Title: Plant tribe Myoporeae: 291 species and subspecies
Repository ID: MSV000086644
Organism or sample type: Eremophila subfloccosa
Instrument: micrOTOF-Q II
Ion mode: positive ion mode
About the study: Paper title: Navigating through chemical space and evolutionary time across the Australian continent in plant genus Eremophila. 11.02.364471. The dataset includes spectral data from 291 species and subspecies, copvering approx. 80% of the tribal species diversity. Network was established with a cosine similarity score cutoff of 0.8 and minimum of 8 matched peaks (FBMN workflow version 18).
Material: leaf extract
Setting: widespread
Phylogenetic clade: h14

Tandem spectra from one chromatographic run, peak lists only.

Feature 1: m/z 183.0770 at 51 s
(136.072 : 5) | (129.056 : 5) | (99.042 : 9) | (91.055 : 4) | (87.045 : 6) | (86.029 : 4) | (85.028 : 26) | (83.050 : 17) | (81.034 : 11) | (73.028 : 12) | (70.036 : 10) | (69.033 : 100) | (61.028 : 7)

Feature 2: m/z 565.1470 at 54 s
(548.140 : 15) | (547.146 : 64) | (530.140 : 16) | (529.134 : 76) | (512.133 : 19) | (511.119 : 89) | (500.131 : 13) | (499.123 : 59) | (493.119 : 33) | (482.113 : 18) | (481.113 : 48) | (475.123 : 23) | (469.109 : 54) | (457.153 : 20) | (457.101 : 36) | (451.105 : 18) | (445.110 : 29) | (439.101 : 16) | (428.101 : 36) | (427.102 : 100) | (410.098 : 15) | (409.092 : 86) | (398.098 : 13) | (397.088 : 31) | (391.078 : 17) | (380.085 : 13) | (379.085 : 34) | (325.067 : 25)

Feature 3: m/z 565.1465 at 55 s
(548.165 : 14) | (547.141 : 56) | (530.135 : 22) | (529.133 : 65) | (512.132 : 26) | (511.123 : 78) | (500.130 : 14) | (499.119 : 34) | (494.110 : 19) | (493.110 : 24) | (481.113 : 32) | (475.110 : 14) | (470.117 : 20) | (469.124 : 21) | (457.109 : 35) | (451.095 : 18) | (445.113 : 54) | (439.101 : 15) | (428.108 : 18) | (427.103 : 99) | (415.092 : 21) | (410.091 : 16) | (409.087 : 100) | (397.090 : 34) | (391.081 : 25) | (379.083 : 35) | (355.086 : 18) | (325.070 : 16)

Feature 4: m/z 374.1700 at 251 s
(243.086 : 4) | (197.087 : 6) | (179.068 : 9) | (163.141 : 4) | (145.047 : 7) | (141.018 : 11) | (138.062 : 10) | (137.060 : 100) | (105.032 : 40) | (85.026 : 10)

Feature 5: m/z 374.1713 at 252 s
(191.128 : 5) | (180.069 : 5) | (179.068 : 11) | (145.047 : 4) | (138.064 : 9) | (137.061 : 100) | (127.033 : 4) | (105.036 : 22) | (89.087 : 4) | (85.028 : 14)

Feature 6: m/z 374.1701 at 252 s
(243.083 : 4) | (197.077 : 5) | (179.074 : 6) | (145.049 : 5) | (138.065 : 12) | (137.060 : 100) | (127.041 : 5) | (115.041 : 4) | (105.032 : 26) | (85.033 : 16) | (77.044 : 4)

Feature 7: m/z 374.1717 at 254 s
(195.099 : 6) | (179.069 : 6) | (141.065 : 3) | (138.061 : 14) | (137.060 : 100) | (127.036 : 3) | (105.035 : 15) | (85.027 : 11)

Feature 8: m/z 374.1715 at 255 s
(197.082 : 3) | (179.073 : 3) | (146.049 : 3) | (145.049 : 5) | (141.016 : 3) | (138.063 : 11) | (137.059 : 100) | (127.036 : 5) | (105.033 : 16) | (97.028 : 3) | (91.036 : 3) | (85.024 : 13)

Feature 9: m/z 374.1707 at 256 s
(179.068 : 7) | (145.047 : 7) | (138.063 : 11) | (137.060 : 100) | (127.038 : 6) | (105.032 : 16) | (103.044 : 2) | (97.029 : 3) | (91.041 : 3) | (85.026 : 12)

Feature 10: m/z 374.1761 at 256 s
(179.069 : 4) | (145.047 : 4) | (138.065 : 3) | (137.060 : 100) | (127.039 : 4) | (123.044 : 2) | (113.019 : 2) | (106.038 : 3) | (105.034 : 15) | (97.031 : 5) | (85.028 : 15)

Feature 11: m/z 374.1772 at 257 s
(195.109 : 3) | (179.070 : 4) | (145.052 : 4) | (138.063 : 10) | (137.060 : 100) | (127.041 : 4) | (105.035 : 13) | (97.027 : 3) | (85.028 : 11)

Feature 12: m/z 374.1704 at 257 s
(197.081 : 2) | (195.103 : 3) | (145.050 : 5) | (141.017 : 3) | (138.061 : 16) | (137.060 : 100) | (127.036 : 4) | (105.032 : 18) | (97.034 : 2) | (91.042 : 3) | (85.028 : 10)

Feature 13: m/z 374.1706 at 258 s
(195.099 : 3) | (179.068 : 4) | (146.063 : 2) | (145.050 : 5) | (138.067 : 8) | (137.060 : 100) | (127.039 : 6) | (105.032 : 15) | (94.039 : 2) | (87.042 : 3) | (85.028 : 12)

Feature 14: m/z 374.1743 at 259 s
(195.095 : 5) | (179.069 : 7) | (145.056 : 3) | (138.060 : 16) | (137.061 : 100) | (127.038 : 4) | (105.034 : 9) | (87.068 : 3) | (85.028 : 15) | (73.029 : 4) | (61.022 : 3)

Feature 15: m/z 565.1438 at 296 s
(548.176 : 16) | (548.144 : 18) | (547.143 : 42) | (530.142 : 14) | (529.137 : 53) | (512.135 : 20) | (511.123 : 60) | (499.126 : 39) | (493.114 : 18) | (481.113 : 27) | (475.114 : 15) | (469.107 : 25) | (457.104 : 20) | (451.118 : 14) | (446.128 : 12) | (445.119 : 26) | (439.104 : 12) | (428.105 : 27) | (427.100 : 100) | (415.099 : 13) | (410.107 : 19) | (409.090 : 69) | (397.090 : 22) | (391.078 : 24) | (380.083 : 13) | (379.084 : 37) | (355.084 : 17) | (325.069 : 21)

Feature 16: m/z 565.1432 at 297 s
(548.154 : 17) | (547.141 : 39) | (530.136 : 25) | (529.139 : 65) | (512.125 : 24) | (511.128 : 48) | (500.126 : 17) | (499.125 : 38) | (494.119 : 12) | (493.106 : 19) | (482.119 : 11) | (481.117 : 33) | (475.111 : 14) | (469.120 : 30) | (457.105 : 34) | (451.108 : 16) | (445.113 : 27) | (439.101 : 14) | (428.099 : 29) | (427.098 : 100) | (421.086 : 12) | (410.097 : 16) | (409.093 : 75) | (397.093 : 36) | (391.090 : 19) | (379.082 : 37) | (337.068 : 12) | (325.070 : 13)

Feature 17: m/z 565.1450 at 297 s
(548.148 : 23) | (547.144 : 58) | (530.142 : 18) | (529.133 : 100) | (512.129 : 17) | (511.126 : 82) | (500.129 : 17) | (499.118 : 51) | (493.106 : 39) | (481.113 : 34) | (475.115 : 16) | (470.115 : 17) | (469.112 : 32) | (457.114 : 34) | (451.113 : 19) | (446.109 : 18) | (445.104 : 30) | (439.102 : 18) | (428.112 : 16) | (427.104 : 83) | (415.107 : 16) | (410.097 : 29) | (409.090 : 87) | (397.089 : 28) | (391.079 : 24) | (379.076 : 44) | (355.082 : 16) | (325.078 : 28)

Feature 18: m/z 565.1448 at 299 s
(548.142 : 14) | (547.142 : 45) | (530.139 : 29) | (529.133 : 67) | (512.127 : 25) | (511.126 : 79) | (499.125 : 35) | (493.112 : 38) | (481.117 : 36) | (475.114 : 19) | (469.112 : 46) | (457.115 : 32) | (451.103 : 15) | (445.112 : 38) | (428.101 : 27) | (427.098 : 100) | (421.087 : 18) | (415.095 : 16) | (410.091 : 17) | (409.093 : 66) | (398.095 : 15) | (397.092 : 22) | (391.083 : 17) | (380.087 : 14) | (379.080 : 34) | (355.086 : 16) | (337.065 : 18) | (325.073 : 18)

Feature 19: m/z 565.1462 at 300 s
(565.151 : 18) | (548.149 : 20) | (547.143 : 49) | (530.134 : 29) | (529.133 : 77) | (512.125 : 27) | (511.123 : 77) | (499.122 : 48) | (493.110 : 35) | (482.118 : 14) | (481.117 : 45) | (475.112 : 17) | (469.113 : 38) | (457.112 : 39) | (446.112 : 15) | (445.108 : 49) | (439.097 : 16) | (428.105 : 19) | (427.100 : 96) | (421.097 : 16) | (415.098 : 16) | (410.092 : 23) | (409.093 : 100) | (397.091 : 33) | (391.081 : 21) | (379.077 : 46) | (355.079 : 22) | (325.066 : 24)

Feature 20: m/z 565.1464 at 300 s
(565.149 : 14) | (548.144 : 18) | (547.142 : 56) | (530.137 : 30) | (529.133 : 84) | (512.125 : 24) | (511.120 : 73) | (499.119 : 50) | (493.111 : 24) | (481.113 : 39) | (475.114 : 20) | (469.111 : 37) | (458.113 : 14) | (457.108 : 51) | (451.099 : 17) | (445.108 : 42) | (439.105 : 23) | (428.105 : 31) | (427.103 : 100) | (415.099 : 22) | (410.098 : 25) | (409.093 : 79) | (397.090 : 39) | (391.087 : 18) | (379.079 : 43) | (355.088 : 17) | (337.064 : 17) | (325.069 : 22)

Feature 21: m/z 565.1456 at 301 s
(548.148 : 19) | (547.143 : 60) | (530.131 : 32) | (529.132 : 67) | (512.128 : 22) | (511.120 : 76) | (500.116 : 17) | (499.121 : 38) | (493.115 : 30) | (482.115 : 12) | (481.113 : 35) | (475.105 : 14) | (469.111 : 39) | (457.117 : 35) | (451.101 : 18) | (445.111 : 51) | (439.107 : 17) | (428.106 : 22) | (427.101 : 100) | (415.108 : 14) | (410.096 : 23) | (409.088 : 80) | (397.090 : 39) | (391.081 : 21) | (379.080 : 41) | (355.080 : 21) | (337.071 : 18) | (325.065 : 15)

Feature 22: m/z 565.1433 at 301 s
(565.151 : 20) | (548.146 : 14) | (547.143 : 51) | (530.133 : 29) | (529.133 : 81) | (512.128 : 19) | (511.122 : 88) | (499.124 : 38) | (493.108 : 23) | (481.108 : 43) | (475.112 : 15) | (470.111 : 12) | (469.110 : 36) | (457.115 : 29) | (451.108 : 18) | (445.111 : 37) | (439.097 : 14) | (433.096 : 14) | (428.104 : 18) | (427.101 : 100) | (415.101 : 11) | (410.094 : 18) | (409.094 : 76) | (397.090 : 32) | (391.084 : 18) | (379.083 : 34) | (355.083 : 15) | (325.070 : 17)

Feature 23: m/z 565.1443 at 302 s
(548.147 : 12) | (547.147 : 46) | (530.135 : 23) | (529.133 : 71) | (512.120 : 25) | (511.122 : 72) | (500.128 : 13) | (499.122 : 36) | (493.112 : 20) | (481.114 : 31) | (475.116 : 16) | (469.113 : 25) | (457.111 : 27) | (451.109 : 13) | (446.118 : 14) | (445.110 : 31) | (439.101 : 14) | (428.103 : 29) | (427.105 : 100) | (421.091 : 12) | (410.097 : 20) | (409.088 : 88) | (397.090 : 23) | (391.080 : 24) | (379.081 : 32) | (355.078 : 20) | (337.070 : 12) | (325.065 : 23)

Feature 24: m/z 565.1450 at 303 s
(565.153 : 16) | (548.147 : 14) | (547.141 : 38) | (530.133 : 18) | (529.135 : 61) | (512.133 : 20) | (511.120 : 80) | (499.126 : 40) | (493.105 : 19) | (482.108 : 11) | (481.111 : 25) | (475.111 : 18) | (469.111 : 24) | (457.114 : 26) | (451.102 : 11) | (445.110 : 26) | (439.103 : 15) | (428.106 : 28) | (427.100 : 100) | (410.092 : 22) | (409.091 : 78) | (397.096 : 17) | (391.086 : 18) | (379.077 : 34) | (355.077 : 14) | (349.068 : 10) | (337.067 : 14) | (325.069 : 14)

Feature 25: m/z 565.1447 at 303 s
(548.146 : 12) | (547.142 : 36) | (530.136 : 23) | (529.134 : 74) | (512.131 : 21) | (511.126 : 56) | (500.137 : 8) | (499.134 : 39) | (493.111 : 14) | (481.114 : 39) | (475.114 : 18) | (469.109 : 19) | (457.113 : 25) | (446.115 : 9) | (445.110 : 24) | (428.100 : 25) | (427.100 : 100) | (421.097 : 9) | (415.103 : 10) | (410.089 : 27) | (409.093 : 79) | (397.091 : 17) | (391.083 : 16) | (380.085 : 10) | (379.078 : 43) | (355.080 : 14) | (337.065 : 11) | (325.069 : 20)

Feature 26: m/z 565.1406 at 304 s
(548.150 : 12) | (547.141 : 31) | (530.139 : 16) | (529.131 : 57) | (512.128 : 25) | (511.127 : 57) | (500.130 : 14) | (499.122 : 36) | (493.114 : 16) | (482.118 : 9) | (481.111 : 27) | (475.116 : 13) | (469.108 : 17) | (457.106 : 19) | (445.112 : 23) | (439.104 : 12) | (428.110 : 28) | (427.102 : 100) | (415.099 : 9) | (410.092 : 19) | (409.091 : 76) | (397.090 : 14) | (391.082 : 16) | (380.085 : 9) | (379.080 : 28) | (355.083 : 10) | (337.072 : 9) | (325.072 : 16)

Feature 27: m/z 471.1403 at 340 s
(326.086 : 4) | (325.091 : 11) | (273.073 : 4) | (181.048 : 5) | (164.046 : 11) | (163.040 : 100) | (147.063 : 8) | (145.058 : 6) | (140.119 : 4) | (129.058 : 15) | (116.048 : 5) | (97.032 : 6) | (85.026 : 52) | (75.050 : 4) | (72.050 : 4) | (71.050 : 24)

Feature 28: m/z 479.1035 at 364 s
(326.094 : 2) | (325.088 : 12) | (319.072 : 6) | (318.067 : 16) | (317.066 : 100) | (287.050 : 3) | (181.050 : 4) | (164.039 : 3) | (163.040 : 53) | (97.034 : 3)

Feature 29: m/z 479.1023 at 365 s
(425.878 : 3) | (371.023 : 3) | (326.066 : 3) | (325.092 : 12) | (319.130 : 3) | (318.144 : 4) | (318.068 : 27) | (317.064 : 100) | (287.052 : 4) | (259.071 : 4) | (164.040 : 7) | (163.038 : 59) | (98.029 : 3)

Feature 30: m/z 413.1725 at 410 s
(259.118 : 15) | (241.108 : 32) | (187.066 : 6) | (145.048 : 26) | (139.069 : 7) | (138.064 : 13) | (137.060 : 100) | (127.042 : 14) | (115.077 : 19) | (109.029 : 6) | (98.067 : 6) | (97.064 : 40) | (97.029 : 14) | (85.028 : 19) | (81.032 : 12) | (73.064 : 5) | (69.070 : 24) | (69.036 : 14)
